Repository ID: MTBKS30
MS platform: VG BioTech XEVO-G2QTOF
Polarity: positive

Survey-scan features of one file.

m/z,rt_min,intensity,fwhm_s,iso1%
163.111,3.24,1.2e2,5,-
167.106,3.25,1.6e2,7,-
147.041,3.29,2.1e2,5,-
111.985,3.29,1.8e2,7,-
202.950,3.29,1.5e2,9,-
478.656,3.30,2.6e2,3,-
425.181,3.30,1.2e2,1,-
147.045,3.30,2.6e2,5,-
478.140,3.30,2.1e2,4,-
164.046,3.30,1.9e2,1,-
167.110,3.30,1.2e2,5,-
113.963,3.31,1.3e2,2,-
595.174,3.31,2.0e2,7,-
148.059,3.31,1.4e2,7,-
154.986,3.31,1.3e2,3,-
102.035,3.31,1.1e2,3,-
169.976,3.32,3.0e2,12,-
595.159,3.32,2.3e2,2,-
709.213,3.32,2.0e2,6,-
154.990,3.32,2.3e2,3,-
199.990,3.33,2.0e2,6,-
709.195,3.33,1.9e2,4,-
227.132,3.33,1.6e2,2,-
209.120,3.33,1.4e2,2,-
158.003,3.34,2.2e2,3,-
469.152,3.34,1.9e2,3,-
207.068,3.34,1.6e2,5,-
194.057,3.34,1.4e2,2,-
143.039,3.35,1.2e2,3,-
111.019,3.35,3.4e2,16,-
395.064,3.35,3.3e2,6,-
469.142,3.35,2.0e2,5,-
171.152,3.35,1.4e2,3,-
167.106,3.35,1.4e2,3,-
171.992,3.36,2.6e2,18,-
517.132,3.36,1.4e2,9,-
141.090,3.36,1.3e2,1,-
217.544,3.36,1.4e2,6,-
515.127,3.36,1.2e2,7,-
145.028,3.37,3.5e2,2,-
377.086,3.37,3.2e2,6,-
707.174,3.37,2.8e2,6,-
374.074,3.37,2.7e2,5,-
129.054,3.37,2.3e2,5,-
392.054,3.37,2.3e2,4,-
307.090,3.37,2.1e2,7,-
147.065,3.37,2.1e2,5,-
238.054,3.37,1.9e2,6,-
470.224,3.37,1.4e2,5,-
559.615,3.39,3.2e2,5,-
559.597,3.39,2.4e2,5,-
1116.203,3.39,2.0e2,4,-
148.063,3.39,1.8e2,6,-
111.043,3.39,1.8e2,7,-
401.162,3.39,1.8e2,2,-
377.081,3.39,1.7e2,6,-
209.151,3.40,2.8e2,5,-
149.930,3.40,1.8e2,5,-
515.106,3.40,1.4e2,6,-
270.007,3.44,2.0e2,6,-
159.962,3.44,1.3e2,8,-
167.111,3.45,1.4e2,5,-
308.092,3.45,1.2e2,9,-
323.123,3.45,1.7e2,2,-
151.076,3.45,1.4e2,2,-
311.132,3.45,1.2e2,3,-
129.057,3.45,1.2e2,5,-
163.109,3.46,3.5e2,7,-
451.158,3.46,2.2e2,3,-
175.074,3.46,1.8e2,2,-
226.155,3.46,1.5e2,1,-
141.955,3.46,1.2e2,8,-
165.128,3.46,2.8e2,2,-
123.081,3.46,2.4e2,4,-
95.086,3.46,2.4e2,4,-
147.118,3.46,2.3e2,4,-
190.131,3.46,2.1e2,3,-
113.059,3.46,2.0e2,4,-
426.155,3.46,1.9e2,2,-
369.191,3.46,1.9e2,3,-
441.119,3.46,1.7e2,2,-
119.086,3.46,1.2e2,3,-
226.146,3.46,1.1e2,5,-
430.230,3.47,2.4e2,3,-
430.246,3.47,1.5e2,4,-
179.139,3.47,1.4e2,4,-
171.996,3.48,2.0e2,3,-
426.166,3.48,1.7e2,3,-
158.003,3.48,1.3e2,5,-
421.143,3.48,1.1e2,4,-
355.092,3.49,1.9e2,6,-
127.076,3.49,1.2e2,5,-
433.260,3.49,1.1e2,4,-
571.187,3.50,2.5e2,8,-
112.018,3.50,2.2e2,9,-
191.141,3.50,1.4e2,4,-
199.987,3.50,1.8e2,6,-
215.073,3.51,2.8e2,4,-
113.962,3.51,1.9e2,6,-
165.056,3.51,1.4e2,3,-
